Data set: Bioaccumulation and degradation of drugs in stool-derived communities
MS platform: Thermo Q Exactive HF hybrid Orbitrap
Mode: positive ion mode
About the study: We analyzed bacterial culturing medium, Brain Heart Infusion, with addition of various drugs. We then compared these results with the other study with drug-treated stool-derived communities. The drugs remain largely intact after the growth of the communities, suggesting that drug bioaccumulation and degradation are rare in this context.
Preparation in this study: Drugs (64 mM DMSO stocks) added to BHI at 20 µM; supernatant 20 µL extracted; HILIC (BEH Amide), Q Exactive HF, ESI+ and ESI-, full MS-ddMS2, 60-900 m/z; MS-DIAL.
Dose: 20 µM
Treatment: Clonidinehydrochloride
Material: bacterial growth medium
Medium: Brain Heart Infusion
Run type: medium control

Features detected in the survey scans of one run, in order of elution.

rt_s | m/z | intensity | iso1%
60 | 151.0424 | 1.0e6 | -
60 | 160.0875 | 9.4e5 | -
60 | 229.9961 | 8.3e5 | -
60 | 60.5369 | 7.9e5 | -
60 | 273.0169 | 7.2e5 | -
60 | 279.1335 | 6.7e5 | -
60 | 144.0808 | 6.2e5 | -
60 | 250.9671 | 4.8e5 | -
60 | 433.2421 | 2.7e6 | -
60 | 357.0379 | 2.5e6 | -
60 | 169.0794 | 2.4e6 | -
60 | 190.1074 | 2.3e6 | -
60 | 280.1058 | 1.9e6 | -
60 | 209.1649 | 1.5e6 | -
60 | 133.1054 | 1.4e6 | -
60 | 414.0956 | 1.2e6 | -
60 | 386.0645 | 1.1e6 | -
60 | 200.0917 | 1.1e6 | -
60 | 269.1495 | 9.8e5 | -
60 | 455.1225 | 7.9e5 | -
60 | 144.1019 | 7.3e5 | -
60 | 202.1226 | 6.8e5 | -
60 | 174.0761 | 6.7e5 | -
60 | 60.5378 | 6.4e5 | -
60 | 268.1180 | 5.3e5 | -
60 | 462.0417 | 5.2e5 | -
60 | 573.1881 | 4.3e5 | -
60 | 183.0846 | 3.8e5 | -
61 | 356.2180 | 3.6e6 | 18
61 | 291.9936 | 1.4e6 | -
61 | 224.1183 | 1.0e6 | -
61 | 205.0642 | 1.0e6 | -
61 | 413.1116 | 7.6e5 | -
61 | 371.0536 | 7.6e5 | -
61 | 228.1235 | 6.3e5 | -
61 | 285.0166 | 5.8e5 | -
61 | 233.0589 | 5.7e5 | -
61 | 107.0606 | 6.3e5 | -
61 | 110.0203 | 3.6e6 | -
61 | 231.9544 | 2.2e6 | -
